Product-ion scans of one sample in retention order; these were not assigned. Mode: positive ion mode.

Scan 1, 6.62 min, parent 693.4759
#M/Z	INTENSITY (%)
184.0739	100
693.4774	93
637.3555	11
185.0786	7
135.1208	7
166.0576	7
296.2617	7
244.1563	6
353.0132	6
301.1793	6
157.0975	6
434.9400	6
537.0970	6
161.0218	6
375.2814	5
513.3472	5
166.1314	5
451.2493	5
253.1676	5
353.1077	5
657.4490	5
565.2708	5

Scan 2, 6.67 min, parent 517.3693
#M/Z	INTENSITY (%)
517.3700	100
184.0767	6
217.0887	3
223.0592	3
275.1541	2
355.3227	2
448.3069	2
268.0989	2
252.9696	2
415.1806	2
140.0635	2

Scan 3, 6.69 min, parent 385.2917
#M/Z	INTENSITY (%)
385.2912	100
324.3280	12
137.0437	6
382.4477	4
125.0017	4
301.2207	4
213.0705	4
209.0649	4
366.3589	4
109.0991	3
283.2581	3
223.0677	3
265.0552	3
202.0923	3
268.1206	3
249.1586	3

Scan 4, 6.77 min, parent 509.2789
#M/Z	INTENSITY (%)
509.2779	100
184.0740	23
104.1121	18
453.2232	17
125.0102	8
167.9781	6
283.2597	5
123.0785	5
239.0913	5
363.0397	5
507.1115	5
316.1649	5
250.2967	5
467.2971	5
453.2852	4
120.0917	4
339.1877	4
296.2942	4

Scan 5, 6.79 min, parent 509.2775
#M/Z	INTENSITY (%)
509.2818	100
453.2094	16
104.1113	12
184.0748	9
270.3163	8
182.0226	6
506.3897	6
256.2655	5
462.8176	5
167.9811	5
323.1316	5
133.9893	4
277.1577	4

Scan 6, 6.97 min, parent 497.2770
#M/Z	INTENSITY (%)
497.2767	100
441.2151	39
442.2193	14
184.0741	6
441.1709	5
385.1596	5
197.1394	4
481.2519	4
318.1260	4
226.1773	3
107.0259	3
494.5593	3
286.0351	3
363.1643	3
253.0331	3
494.5990	3
270.9578	3

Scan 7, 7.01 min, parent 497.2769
#M/Z	INTENSITY (%)
497.2769	100
441.2170	35
442.2179	15
385.1551	3
309.1226	2
365.1783	2
386.1655	2
443.2131	2
251.0422	2
207.1068	2
252.0601	2
119.0833	2
482.2446	2
96.0920	1
269.2092	1
494.5652	1
442.1563	1
145.0556	1

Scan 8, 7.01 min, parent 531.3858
#M/Z	INTENSITY (%)
531.3834	100
363.1698	54
307.1084	27
251.0475	16
364.1739	5
307.0742	5
363.1100	4
419.2210	4
155.0818	4
349.1844	3
223.1168	3
411.2479	3
244.2182	3
297.1460	3

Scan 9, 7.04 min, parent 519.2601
#M/Z	INTENSITY (%)
519.2587	100
184.0753	14
251.0502	12
363.1794	7
308.1057	3
307.1101	3
252.0570	3
441.0810	3
420.2255	3
249.1538	3
255.2065	3
324.2135	3
159.0493	3
364.1676	2
517.3527	2
371.1704	2
259.1781	2
364.1231	2
315.8450	2
155.0928	2

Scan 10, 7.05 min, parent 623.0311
#M/Z	INTENSITY (%)
540.0057	100
623.0328	90
477.9886	38
558.0164	33
393.9680	22
455.9857	21
475.9924	21
413.9762	15
415.9715	14
541.0067	12
331.9515	12
351.9593	9
289.9415	7
457.9823	6
353.9556	6
287.9457	5
478.9861	5
329.9570	5
395.9643	4
373.9622	4
559.0223	4
333.9482	4
290.9268	4
291.9364	4
349.9652	4
311.9464	3
416.9589	3

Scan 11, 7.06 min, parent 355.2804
#M/Z	INTENSITY (%)
355.2793	100
183.0848	6
142.1319	6
173.1380	5
197.1000	5
121.0720	5
161.0905	5
106.0683	5
124.1202	5
131.0467	5
283.2617	4
257.2047	4
336.1569	4
282.1881	4
191.1337	4

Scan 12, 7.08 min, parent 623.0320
#M/Z	INTENSITY (%)
540.0051	100
623.0319	98
477.9879	39
558.0159	34
393.9703	20
475.9922	20
455.9866	18
415.9721	15
331.9524	14
413.9758	13
541.0073	9
351.9594	7
457.9823	7
289.9437	6
353.9551	5
333.9494	5
373.9647	4
478.9874	4
269.9385	4
395.9666	4
559.0209	4
290.9250	4
309.9499	4
287.9455	4
411.9811	4
352.9446	4

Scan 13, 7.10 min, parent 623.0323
#M/Z	INTENSITY (%)
623.0322	100
540.0054	99
477.9890	36
558.0158	29
475.9929	21
393.9697	19
455.9865	16
413.9755	13
415.9725	13
541.0066	11
331.9538	10
289.9434	6
351.9590	6
353.9541	6
457.9836	5
373.9646	4
333.9481	4
559.0180	4
287.9474	4
291.9378	4
311.9479	4
290.9290	4

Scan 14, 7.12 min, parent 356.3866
#M/Z	INTENSITY (%)
338.3763	100
356.3876	24
339.3784	17
296.3309	17
354.4041	13
297.3315	4
100.1150	3
115.0569	2
125.1346	2
171.1077	2
282.3142	2
340.3975	2
135.0932	2

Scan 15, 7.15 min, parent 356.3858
#M/Z	INTENSITY (%)
338.3761	100
339.3804	29
356.3864	22
296.3309	17
354.4103	16
100.1174	6
297.3385	5
233.1561	3
354.3711	3
162.1313	2
310.1609	2

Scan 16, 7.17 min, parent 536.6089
#M/Z	INTENSITY (%)
536.6128	100
282.2827	5
184.0729	5
102.0912	4
112.0812	4
270.3064	4
95.0906	3
176.0675	3
204.0663	3
497.2914	3
463.0176	3
379.1281	2

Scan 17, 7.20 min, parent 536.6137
#M/Z	INTENSITY (%)
536.6099	100
284.3288	5
285.3232	4
497.2735	3
283.2629	3
178.9764	3
242.9629	3
115.0926	3
514.3063	2
131.0846	2

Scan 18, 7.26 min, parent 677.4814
#M/Z	INTENSITY (%)
677.4825	100
184.0747	22
495.4111	10
155.0133	5
349.2074	4
277.2164	3
188.1130	3
270.9763	3
496.4019	3
341.2393	3
189.1080	3
284.1778	3
176.9151	3
196.9757	2
185.0665	2
349.2794	2
205.0526	2
314.1263	2

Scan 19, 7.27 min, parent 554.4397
#M/Z	INTENSITY (%)
340.3221	100
283.2639	58
341.3264	28
554.4417	12
102.0958	11
115.0399	10
552.6013	10
284.2642	10
123.1204	6
551.6071	6
366.3234	5
122.1060	4
296.3235	4
95.0895	4
297.3409	4
157.0731	3
389.2861	3
104.1095	3
201.0479	3
524.2859	3
137.1321	3
282.3239	3
204.1168	3
352.3947	3
314.2650	3
297.0785	3

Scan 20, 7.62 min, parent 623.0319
#M/Z	INTENSITY (%)
540.0056	100
623.0314	90
477.9882	42
558.0168	35
393.9700	28
475.9926	22
455.9870	21
415.9713	16
413.9758	14
541.0085	13
331.9537	11
351.9596	9
289.9432	7
457.9865	7
478.9886	6
353.9543	6
373.9648	6
333.9497	5
395.9616	5
269.9354	4
287.9487	4
204.9735	4
290.9266	4
329.9593	4
416.9587	4
291.9388	4
309.9494	3
349.9653	3

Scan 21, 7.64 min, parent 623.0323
#M/Z	INTENSITY (%)
540.0049	100
623.0319	82
477.9879	37
558.0172	30
475.9934	24
393.9708	23
455.9861	19
415.9709	13
413.9771	13
331.9526	11
541.0091	11
351.9601	7
289.9423	7
457.9827	6
478.9859	6
269.9363	5
395.9643	5
329.9561	5
353.9533	5
291.9374	5
290.9290	4
373.9631	4
333.9508	4
287.9472	4
292.9235	3
559.0197	3
391.9735	3
352.9456	3

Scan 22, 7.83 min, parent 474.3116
#M/Z	INTENSITY (%)
362.1864	100
306.1244	81
250.0619	44
363.1894	18
307.1289	14
418.2518	10
251.0642	6
174.0348	4
419.2610	4
364.1940	3
474.3089	3
147.1190	2

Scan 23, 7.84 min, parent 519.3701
#M/Z	INTENSITY (%)
362.1871	100
363.1908	29
184.0758	24
418.2450	23
306.1235	22
270.3195	12
250.0688	12
239.2354	11
95.0902	11
443.0790	6
197.0576	6
244.8564	6
231.0985	5
167.1077	5
173.1031	5
184.9788	5
299.0462	5
379.3170	5
419.2613	5

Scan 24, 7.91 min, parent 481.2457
#M/Z	INTENSITY (%)
481.2466	100
256.3015	58
284.3342	20
97.0670	19
151.9946	18
237.0863	18
228.2649	16
340.3266	16
207.0929	14
275.0748	13
217.1149	12
229.2045	12
365.1954	12

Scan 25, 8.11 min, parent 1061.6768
#M/Z	INTENSITY (%)
1061.6799	100
973.5892	41
335.2225	28
974.5946	27
867.5671	20
305.1425	19
405.2254	18
237.1167	17
901.5920	17
473.2543	17
813.4725	16
603.3519	16
163.1114	15
277.2184	15
975.6051	15
265.1427	14
277.1431	14
741.4570	14
700.4892	14
505.2806	14
651.3918	13
417.2195	13
137.0924	13
527.2940	13
391.1767	13
631.3539	13
571.3622	12
618.3700	12

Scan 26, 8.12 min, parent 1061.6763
#M/Z	INTENSITY (%)
1061.6770	100
973.5901	46
333.2019	32
475.2661	28
813.4869	24
431.2362	24
433.2137	24
974.5903	22
755.4631	22
715.4366	22
629.3585	19
585.3531	17
577.3432	16
795.4612	16
810.4850	15
939.5867	15
955.5825	15
682.4536	15
590.3358	14
473.2457	14
517.3576	14
655.3735	14
701.4621	14
683.4294	14
749.4462	14
668.3787	13
885.4921	13
331.1822	13

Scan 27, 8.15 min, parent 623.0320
#M/Z	INTENSITY (%)
540.0046	100
623.0309	87
477.9881	41
558.0140	33
475.9924	26
393.9695	23
455.9869	22
413.9754	16
415.9701	15
331.9522	14
541.0081	12
351.9583	9
457.9801	8
289.9424	7
291.9382	6
269.9359	5
287.9453	5
290.9282	5
373.9622	5
329.9551	4
333.9472	4
245.9361	4
352.9464	4
395.9659	4
559.0189	4
353.9531	3
414.9582	3
478.9884	3

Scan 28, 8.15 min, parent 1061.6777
#M/Z	INTENSITY (%)
1061.6818	100
973.5894	66
974.5923	47
813.4897	22
333.1998	21
755.4810	18
975.5960	16
741.4548	16
901.5671	16
902.5666	15
641.3724	14
643.3733	14
405.2188	14
319.1532	14
715.4635	13
629.3652	13
749.4443	12
611.3467	12
317.2072	11
587.3488	11
779.4736	11
733.4584	11
737.4612	11
417.2236	11
589.3661	11
625.3640	11
811.4858	11
555.3339	11

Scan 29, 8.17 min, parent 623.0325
#M/Z	INTENSITY (%)
540.0055	100
623.0314	87
477.9881	35
558.0171	29
475.9922	23
455.9873	23
393.9707	22
415.9710	13
413.9774	12
331.9532	11
541.0089	10
351.9603	9
457.9807	6
289.9420	6
478.9878	5
329.9585	5
291.9383	4
395.9681	4
353.9571	4
559.0192	4
333.9504	4
287.9462	4
373.9640	4
476.9940	3
269.9380	3
349.9668	3
290.9272	3
247.9323	3

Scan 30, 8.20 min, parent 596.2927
#M/Z	INTENSITY (%)
596.2937	100
593.6794	11
497.2783	6
592.6762	6
594.6273	3
594.6878	2
299.0611	2
131.0895	1
498.2789	1
345.2774	1
331.3016	1
441.2189	1
219.1685	1
117.0736	1
498.3056	1
283.2745	1
314.2967	1
140.0080	1
593.5385	1
346.2808	1
282.2845	1
313.2919	1
240.1002	1
117.0415	1
118.0457	1
421.0150	1
285.0074	1
167.0549	1

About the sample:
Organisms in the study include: Trachymyrmex septentrionalis, Trichoderma sp. JKS1884
MS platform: maXis
Extract: dichloromethane:methanol 2:1
Material: ants
Treatment: PBS control
Time: day 2
Study: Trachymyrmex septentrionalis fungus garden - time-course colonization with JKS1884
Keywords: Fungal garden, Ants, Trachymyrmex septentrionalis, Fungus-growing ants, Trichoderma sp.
